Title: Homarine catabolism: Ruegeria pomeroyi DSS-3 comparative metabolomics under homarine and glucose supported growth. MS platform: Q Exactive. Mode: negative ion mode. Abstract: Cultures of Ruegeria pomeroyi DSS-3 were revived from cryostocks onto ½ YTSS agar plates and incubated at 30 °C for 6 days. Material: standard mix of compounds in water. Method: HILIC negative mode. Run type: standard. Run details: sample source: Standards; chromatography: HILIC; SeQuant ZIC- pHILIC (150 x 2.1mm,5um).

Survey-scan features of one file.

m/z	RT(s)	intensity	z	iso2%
109.0395	1065	1.1e6	-	-
83.0238	1065	9.4e5	-	-
80.9639	1067	4.5e5	-	-
81.0445	1067	4.4e5	-	-
81.0445	1072	4.4e5	-	-
80.9639	1080	8.0e5	-	-
81.0445	1081	5.0e5	-	-
61.9871	1082	8.2e5	-	-
107.0351	1083	1.7e6	-	-
109.0395	1083	1.3e6	-	-
132.0556	1083	1.1e6	-	-
91.0289	1083	6.5e5	-	-
112.9844	1083	5.1e5	-	-
131.0353	1083	5.0e5	-	-
75.0075	1083	4.5e5	-	-
61.9871	1093	7.9e5	-	-
80.9639	1094	6.0e5	-	-
132.0556	1097	7.2e5	-	-
83.0238	1102	1.1e6	-	-
61.9871	1103	7.2e5	-	-
81.0446	1103	4.4e5	-	-
107.0354	1105	6.3e5	-	-
91.0289	1107	5.7e5	-	-
61.9871	1121	7.4e5	-	-
109.0395	1125	1.1e6	-	-
81.0446	1129	4.5e5	-	-
83.0238	1135	1.0e6	-	-
109.0395	1135	9.1e5	-	-
107.0354	1140	6.2e5	-	-
61.9870	1145	6.3e5	-	-
81.0445	1150	4.4e5	-	-
109.0395	1156	1.2e6	-	-
61.9870	1165	6.4e5	-	-
80.9639	1167	7.5e5	-	-
112.9844	1168	5.3e5	-	-
80.9639	1174	6.6e5	-	-
61.9870	1177	6.9e5	-	-
101.0232	1180	6.4e5	-	-
83.0238	1182	1.1e6	-	-
80.9639	1183	5.6e5	-	-
81.0445	1187	5.1e5	-	-
61.9870	1191	6.6e5	-	-
82.0286	1192	4.4e5	-	-
61.9870	1196	6.5e5	-	-
81.0445	1198	4.6e5	-	-
81.0445	1206	5.6e5	-	-
61.9871	1207	6.6e5	-	-
107.0351	1209	1.8e6	-	-
83.0238	1209	1.6e6	1	-
132.0556	1209	9.8e5	-	-
91.0289	1209	8.2e5	-	-
82.0286	1209	6.7e5	-	-
136.0505	1209	6.6e5	-	-
122.0348	1209	5.4e5	-	-
82.0286	1216	5.4e5	-	-
81.0445	1216	5.4e5	-	-
122.0348	1229	6.3e5	1	-
91.0289	1229	6.2e5	-	-
81.0445	1232	4.4e5	-	-
83.0238	1233	1.3e6	-	-
61.9870	1235	6.2e5	-	-
112.9844	1235	4.6e5	-	-
132.0556	1240	1.1e6	-	-
83.0238	1243	1.3e6	-	-
112.9844	1245	4.7e5	-	-
122.0348	1246	4.7e5	-	-
80.9639	1248	4.6e5	-	-
61.9870	1249	6.5e5	-	-
61.9870	1255	6.5e5	-	-
68.0129	1256	8.8e5	-	-
82.0286	1256	6.5e5	1	-
81.0445	1256	4.9e5	-	-
112.9844	1257	4.3e5	-	-
101.0232	1263	5.5e5	-	-
81.0445	1263	4.7e5	-	-
91.0289	1264	8.0e5	-	-
91.0289	1274	6.2e5	-	-
81.0445	1277	5.0e5	-	-
90.9701	1281	1.0e6	-	-
61.9870	1281	7.8e5	-	-
80.9639	1281	7.1e5	-	-
101.0232	1281	6.7e5	-	-
112.9844	1281	5.4e5	-	-
92.0242	1284	5.1e5	-	-
80.9639	1288	6.5e5	-	-
68.0129	1289	7.1e5	-	-
112.9844	1289	4.6e5	-	-
122.0348	1290	6.0e5	-	-
82.0286	1290	5.3e5	-	-
132.0556	1298	1.0e6	-	-
91.0289	1298	8.2e5	-	-
145.0510	1299	7.4e5	-	-
61.9871	1303	7.1e5	-	-
80.9639	1303	5.0e5	-	-
112.9844	1303	4.8e5	-	-
83.0238	1311	1.5e6	-	-
91.0289	1311	7.8e5	-	-
136.0505	1311	6.5e5	-	-
81.0445	1312	5.3e5	1	-
82.0286	1313	4.8e5	-	-
